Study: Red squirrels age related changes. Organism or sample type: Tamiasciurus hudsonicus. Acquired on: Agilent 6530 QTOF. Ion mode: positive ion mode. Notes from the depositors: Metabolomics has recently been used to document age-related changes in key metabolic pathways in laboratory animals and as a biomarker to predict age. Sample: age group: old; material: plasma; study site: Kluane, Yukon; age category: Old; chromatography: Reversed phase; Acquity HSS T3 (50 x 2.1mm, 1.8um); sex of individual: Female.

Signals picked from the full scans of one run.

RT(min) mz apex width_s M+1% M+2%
22.82 501.377 1.2e4 3 - -
22.82 545.402 1.0e4 2 - -
22.82 589.432 9.0e3 3 44 -
22.82 633.458 8.4e3 4 44 20
22.82 741.446 7.1e3 4 57 -
22.82 677.480 6.1e3 2 - -
22.82 795.694 4.3e3 2 61 -
22.82 98.962 3.1e3 6 - -
22.82 139.984 2.8e3 4 - -
22.82 530.360 1.1e4 3 - -
22.82 393.298 1.0e4 5 28 -
22.82 664.448 8.6e3 3 48 28
22.82 718.464 6.5e3 3 - -
22.82 273.259 5.3e3 3 - -
22.82 519.448 4.7e3 2 - -
22.82 713.447 4.2e3 5 - -
22.82 475.337 4.1e3 12 - -
22.83 488.313 1.8e4 3 - -
22.83 252.643 6.3e3 3 - -
22.83 489.323 5.5e3 2 - -
22.83 716.461 4.2e3 7 - -
22.84 141.960 1.1e4 6 - -
22.84 142.990 5.9e3 6 - -
22.84 583.372 4.7e3 3 - -
22.84 167.011 4.2e3 5 - -
22.84 666.618 3.9e3 21 - -
22.84 188.980 3.0e3 5 - -
22.85 99.969 1.6e4 6 - -
22.85 140.995 1.4e4 6 - -
22.85 405.300 8.6e3 3 - -
22.85 288.671 8.1e3 3 37 -
22.85 101.965 6.9e3 5 - -
22.85 453.336 5.8e3 4 - -
22.85 875.767 4.8e3 3 - -
22.85 182.970 4.5e3 5 - -
22.85 895.738 3.8e3 5 - -
22.85 906.734 3.5e3 6 - -
22.85 872.759 3.4e3 3 - -
22.85 147.953 3.1e3 5 - -
22.86 576.407 3.7e3 3 - -
22.86 349.277 3.3e3 10 - -
22.86 361.272 3.1e3 5 - -
22.86 865.710 2.8e3 6 - -
22.87 377.301 5.7e3 3 - -
22.87 406.320 3.1e3 3 - -
22.87 443.314 2.8e3 3 - -
22.87 696.428 5.6e3 3 - -
22.87 832.570 4.4e3 9 60 -
22.87 598.390 4.3e3 3 - -
22.87 906.717 3.6e3 5 - -
22.87 447.344 3.5e3 4 - -
22.87 697.441 3.0e3 3 - -
22.88 700.454 1.9e4 3 - -
22.88 678.472 1.7e4 3 44 14
22.88 518.326 1.7e4 3 - -
22.88 844.571 1.7e4 4 52 25
22.88 519.362 1.5e4 3 - -
22.88 544.341 1.4e4 3 - -
22.88 356.191 1.2e4 5 26 19
22.88 393.221 1.1e4 5 29 -
22.88 301.213 1.0e4 4 - -
22.88 352.204 1.0e4 3 - -
22.88 337.234 9.6e3 3 - -
22.88 341.203 9.4e3 4 - -
22.88 542.325 9.0e3 3 - -
22.88 854.554 7.9e3 4 47 -
22.88 416.227 7.6e3 4 - -
22.88 722.448 6.0e3 3 56 -
22.88 253.650 5.7e3 4 - -
22.88 600.396 5.5e3 4 - -
22.88 730.467 5.4e3 3 - -
22.88 572.378 5.4e3 4 - -
22.88 868.547 5.0e3 4 - -
22.88 274.674 5.0e3 3 - -
22.88 383.216 5.0e3 4 - -
22.88 754.467 4.8e3 3 - -
22.88 826.529 4.7e3 4 - -
22.88 406.181 4.7e3 4 - -
22.88 464.363 4.4e3 4 - -
22.88 780.533 3.9e3 5 - -
22.88 728.457 3.6e3 6 - -
22.88 662.444 3.6e3 3 - -
22.88 892.552 3.5e3 7 - -
22.88 543.343 3.5e3 2 - -
22.88 635.445 3.3e3 5 - -
22.88 731.480 3.3e3 3 - -
22.88 477.357 3.2e3 7 - -
22.88 402.794 3.1e3 2 - -
22.88 938.730 3.1e3 3 - -
22.88 824.546 3.1e3 6 - -
22.88 313.169 3.1e3 5 - -
22.88 720.539 3.0e3 5 - -
22.88 866.545 3.0e3 8 - -
22.88 493.337 3.0e3 9 - -
22.88 869.579 3.0e3 7 - -
22.88 768.478 3.0e3 4 - -
22.88 888.567 2.8e3 8 - -
22.89 379.278 1.6e4 4 - -
22.89 523.363 1.3e4 4 - -
22.89 307.266 9.6e3 4 - -
22.89 712.455 8.4e3 3 54 57
22.89 306.277 8.0e3 2 - -
22.89 168.615 7.5e3 5 - -
22.89 363.186 7.4e3 5 31 -
22.89 399.221 6.9e3 4 - -
22.89 345.214 6.9e3 5 - -
22.89 353.245 5.6e3 3 - -
22.89 822.582 5.5e3 5 59 -
22.89 338.201 5.4e3 3 - -
22.89 425.228 5.4e3 5 - -
22.89 626.456 5.4e3 3 - -
22.89 810.548 5.4e3 4 - -
22.89 370.217 5.3e3 4 - -
22.89 339.288 5.1e3 5 - -
22.89 411.249 5.0e3 4 - -
22.89 880.564 5.0e3 3 - -
22.89 878.560 4.9e3 5 - -
22.89 808.576 4.7e3 3 - -
22.89 492.344 4.4e3 5 - -
22.89 804.557 4.3e3 4 - -
22.89 871.583 4.3e3 5 - -
22.89 573.413 4.0e3 4 - -
22.89 485.322 3.9e3 5 - -
22.89 910.554 3.9e3 3 - -
22.89 874.562 3.7e3 8 - -
22.89 876.554 3.7e3 3 - -
22.89 455.332 3.6e3 5 - -
22.89 788.535 3.5e3 3 - -
22.89 928.740 3.3e3 10 - -
22.89 327.223 3.2e3 4 - -
22.89 688.448 3.1e3 6 - -
22.89 809.590 3.1e3 3 - -
22.89 704.560 2.9e3 5 - -
22.89 750.489 2.9e3 5 - -
22.89 762.519 2.8e3 3 - -
22.90 812.542 1.1e4 3 - -
22.90 574.392 9.9e3 3 - -
22.90 284.295 9.6e3 3 - -
22.90 331.263 8.2e3 4 - -
22.90 393.295 7.7e3 5 - -
22.90 369.211 6.0e3 4 - -
22.90 375.231 5.1e3 5 - -
22.90 895.726 4.7e3 4 - -
22.90 710.443 4.7e3 4 - -
22.90 563.398 4.2e3 7 - -
22.90 553.415 3.9e3 3 - -
22.90 838.571 3.9e3 4 - -
22.90 727.465 3.8e3 6 - -
22.90 842.560 3.4e3 3 - -
22.91 409.332 1.7e4 3 25 -
22.91 413.340 1.1e4 2 30 -
22.91 421.309 5.5e3 4 - -
22.91 461.328 3.8e3 6 - -
22.92 321.243 3.2e3 7 - -
22.92 167.009 3.0e3 5 - -
22.92 836.594 1.2e4 2 56 -
22.93 185.110 3.2e3 3 - -
22.94 453.334 5.9e3 7 - -
22.94 57.070 4.8e3 6 - -
22.94 536.407 3.9e3 3 - -
22.95 483.348 6.3e3 5 - -
22.95 419.315 4.6e3 3 - -
22.95 330.247 4.0e3 8 - -
22.95 71.086 3.8e3 6 - -
22.95 481.357 2.8e3 3 - -
22.96 578.413 1.6e4 4 41 -
22.96 929.703 1.1e4 20 62 -
22.96 870.579 9.3e3 5 52 59
22.96 497.357 9.2e3 3 28 21
22.96 859.582 8.6e3 4 - -
22.96 850.536 7.8e3 4 57 -
22.96 673.580 7.6e3 22 - -
22.96 337.184 7.5e3 5 - -
22.96 868.563 7.2e3 4 55 -
22.96 363.260 7.0e3 4 - -
22.96 703.562 6.3e3 24 - -
22.96 756.481 5.8e3 4 - -
22.96 539.388 5.5e3 4 - -
22.96 563.267 5.1e3 3 - -
22.96 558.390 4.8e3 3 - -
22.96 423.315 4.7e3 4 - -
22.96 691.490 4.6e3 5 - -
22.96 607.454 4.2e3 3 - -
22.96 839.697 4.0e3 13 - -
22.96 858.747 4.0e3 10 62 -
22.96 969.786 3.8e3 4 - -
22.96 735.528 3.8e3 5 - -
22.96 911.677 3.8e3 9 - -
22.96 442.243 3.7e3 4 - -
22.96 491.363 3.7e3 5 - -
22.96 511.368 3.6e3 3 - -
22.96 606.450 3.3e3 6 - -
22.96 634.468 3.2e3 9 - -
22.96 779.540 3.2e3 4 - -
22.96 562.395 3.0e3 5 - -
22.96 853.720 2.8e3 15 - -
22.97 828.539 1.9e4 4 48 -
22.97 518.325 1.8e4 4 - -
22.97 899.714 1.7e4 20 64 -
22.97 863.711 1.7e4 11 64 29
22.97 547.368 1.5e4 3 - -
22.97 544.341 1.3e4 5 - -
22.97 856.567 1.3e4 4 49 -
22.97 317.249 1.3e4 3 - -
22.97 907.714 1.2e4 12 64 59
22.97 365.274 1.2e4 3 - -
22.97 719.560 1.1e4 5 45 25
22.97 854.554 1.1e4 4 55 -
22.97 367.220 1.0e4 5 - -
22.97 923.719 9.9e3 11 64 85
22.97 383.310 9.0e3 3 - -
22.97 806.559 8.6e3 4 58 -
22.97 852.539 8.6e3 4 56 -
22.97 614.439 8.4e3 3 - -
22.97 927.738 8.3e3 18 - -
22.97 451.245 8.0e3 4 - -
22.97 905.738 8.0e3 19 - -
22.97 832.564 8.0e3 4 50 -
22.97 542.326 7.8e3 4 - -
22.97 919.735 7.6e3 21 75 -
22.97 808.568 7.4e3 4 - -
22.97 368.208 7.3e3 9 - -
22.97 921.750 7.0e3 34 64 -
22.97 384.206 7.0e3 5 - -
22.97 880.564 7.0e3 4 - -
22.97 951.736 6.9e3 19 75 47
22.97 625.444 6.9e3 3 - -
22.97 410.213 6.6e3 3 - -
22.97 895.741 6.2e3 12 - -
22.97 613.441 5.7e3 4 - -
22.97 780.547 5.6e3 5 48 -
22.97 267.267 5.4e3 3 - -
22.97 520.344 5.3e3 5 - -
22.97 875.745 5.3e3 4 - -
22.97 265.253 5.3e3 3 - -
22.97 896.561 5.3e3 4 55 67
22.97 432.196 5.2e3 5 - -
22.97 876.550 4.9e3 4 - -
22.97 894.558 4.8e3 5 - -
22.97 958.726 4.7e3 13 - -
22.97 892.562 4.5e3 4 - -
22.97 874.561 4.4e3 3 - -
22.97 305.243 4.3e3 6 - -
22.97 872.745 4.3e3 7 - -
22.97 560.391 4.2e3 3 - -
22.97 796.522 4.2e3 4 - -
22.97 825.685 4.1e3 9 61 -
22.97 495.350 4.1e3 8 - -
22.97 714.468 4.0e3 7 - -
22.97 737.471 4.0e3 3 - -
22.97 167.071 3.9e3 12 - -
22.97 646.459 3.9e3 4 - -
22.97 704.543 3.8e3 5 - -
22.97 668.448 3.8e3 4 - -
22.97 643.421 3.7e3 4 - -
22.97 441.325 3.7e3 5 - -
22.97 435.338 3.6e3 5 - -
22.97 507.367 3.5e3 4 - -
22.97 716.465 3.5e3 3 - -
22.97 758.538 3.5e3 6 70 -
22.97 787.579 3.5e3 6 - -
22.97 888.581 3.5e3 7 - -
22.97 886.568 3.5e3 4 - -
22.97 520.189 3.3e3 16 - -
22.97 682.435 3.3e3 4 - -
22.97 782.559 3.1e3 7 - -
22.97 822.566 3.0e3 4 - -
22.97 947.700 3.0e3 4 - -
22.97 889.652 2.9e3 8 - -
22.97 669.456 2.9e3 6 - -
22.97 845.569 2.9e3 5 - -
22.97 866.561 2.9e3 4 - -
22.97 851.694 2.9e3 6 - -
22.97 788.559 2.8e3 4 - -
22.97 744.530 2.8e3 8 - -
22.97 923.012 4.2e3 29 - -
22.97 487.342 4.0e3 4 - -
22.97 377.296 3.5e3 3 - -
22.98 337.270 1.4e4 4 24 -
22.98 427.339 6.5e3 3 - -
22.98 515.390 5.5e3 3 - -
22.98 340.197 5.1e3 5 - -
22.98 738.464 4.7e3 3 - -
22.98 882.574 4.5e3 4 74 -
22.98 485.360 3.9e3 4 - -
22.98 531.261 3.6e3 9 - -
22.98 955.731 3.2e3 16 - -
22.99 797.471 1.7e4 3 46 -
22.99 726.473 3.2e3 4 - -
23.00 517.360 6.2e3 2 - -
23.00 181.622 3.7e3 5 - -
23.01 349.273 7.7e3 5 - -
23.01 261.221 7.6e3 3 - -
23.01 389.200 3.8e3 6 - -
23.01 860.592 3.6e3 12 - -
23.02 166.101 1.1e4 3 22 -
23.02 519.365 6.4e3 3 - -
23.02 520.354 3.8e3 3 50 -
23.02 419.317 3.3e3 6 - -
23.02 565.407 3.2e3 6 - -
23.02 495.357 2.9e3 6 - -
23.02 714.478 3.5e3 4 - -
23.03 511.359 4.1e3 4 - -
23.03 185.988 3.6e3 12 - -
23.03 910.729 3.4e3 10 - -
23.04 407.316 7.5e3 3 - -
23.04 182.969 5.9e3 3 - -
23.04 875.763 5.8e3 8 - -
23.04 579.423 5.7e3 3 47 -
23.04 672.433 4.0e3 3 - -
23.04 600.407 3.9e3 2 - -
23.04 694.452 3.4e3 4 60 -
23.05 461.327 7.9e3 3 34 23
23.05 650.424 5.8e3 3 65 -
23.05 489.357 4.4e3 4 - -
23.05 873.746 3.9e3 6 - -
23.05 98.962 3.5e3 13 - -
23.05 906.742 3.0e3 8 - -
23.06 309.212 7.2e3 3 - -
23.06 606.404 6.9e3 4 43 -
23.06 411.236 6.8e3 2 34 -
23.06 628.411 6.7e3 2 69 -
23.06 423.309 5.7e3 3 - -
23.06 414.758 3.7e3 4 66 -
23.06 626.438 3.6e3 6 - -
23.06 625.927 2.9e3 2 - -
23.06 629.427 2.9e3 4 - -
23.07 409.242 1.1e4 5 - -
23.07 584.885 6.0e3 4 - -
23.07 606.897 5.9e3 3 50 -
23.07 167.011 5.2e3 12 - -
23.07 176.953 4.5e3 17 - -
23.07 581.905 4.2e3 3 80 -
23.07 353.243 3.9e3 4 - -
23.07 559.889 3.8e3 3 - -
23.07 126.986 3.7e3 13 - -
23.07 603.916 3.7e3 3 - -
23.07 562.371 1.0e4 3 54 -
23.07 540.360 8.4e3 4 54 -
23.07 367.200 5.7e3 2 - -
23.07 390.222 3.3e3 3 - -
23.07 174.117 3.3e3 3 - -
23.07 485.353 2.8e3 3 - -
23.08 269.248 1.6e4 3 18 -
23.08 518.343 1.0e4 3 - -
23.08 154.103 4.2e3 3 - -
23.08 174.616 3.7e3 3 - -
23.08 515.863 3.6e3 2 62 -
23.08 497.349 3.2e3 5 - -
23.08 537.878 3.2e3 3 - -
23.09 810.532 1.3e4 4 - -
23.09 811.513 1.2e4 4 - -
23.09 337.274 7.6e3 3 - -
23.09 474.321 6.4e3 3 48 -
23.09 348.294 5.9e3 3 - -
23.09 496.834 4.2e3 2 - -
23.09 517.378 3.5e3 5 - -
23.09 693.463 3.0e3 3 - -
23.10 140.995 1.8e4 12 - -
23.10 874.783 8.3e3 21 - -
23.10 926.737 7.7e3 19 - -
23.10 101.965 7.6e3 12 - -
23.10 897.767 6.5e3 14 - -
23.10 872.762 6.4e3 9 - -
23.10 413.749 5.5e3 4 - -
23.10 452.305 5.4e3 3 - -
23.10 924.736 4.2e3 7 - -
23.10 487.374 3.3e3 4 - -
23.11 142.990 6.6e3 12 - -
23.11 116.986 6.4e3 12 - -
23.11 837.589 3.8e3 2 - -
23.11 793.567 3.6e3 4 57 -
23.11 430.293 3.3e3 3 - -
23.11 188.979 3.2e3 12 - -
23.11 494.356 3.0e3 5 - -
23.11 110.009 2.8e3 12 - -
23.12 99.969 1.8e4 12 - -
23.12 439.319 4.5e3 4 - -
23.12 749.542 4.0e3 4 45 -
23.12 775.614 3.1e3 2 - -
23.12 816.574 1.1e4 6 55 -
23.12 182.971 5.9e3 8 - -
23.12 705.518 3.6e3 3 - -
23.12 293.231 3.3e3 3 - -
23.12 787.595 3.3e3 28 - -
23.13 311.237 1.5e4 3 25 -
23.13 362.737 8.0e3 2 - -
23.13 381.223 6.0e3 3 - -
23.13 425.270 5.7e3 2 - -
23.13 850.620 4.4e3 9 - -
23.13 617.462 4.3e3 5 48 35
23.13 661.489 3.9e3 2 - -
23.13 374.306 3.3e3 2 - -
23.13 604.434 2.9e3 5 - -
23.14 803.548 1.3e4 4 62 24
23.14 74.096 7.0e3 6 - -
23.14 569.386 5.3e3 3 32 -
23.14 485.375 4.3e3 2 - -
23.14 149.023 4.2e3 3 - -
23.14 573.438 3.9e3 3 - -
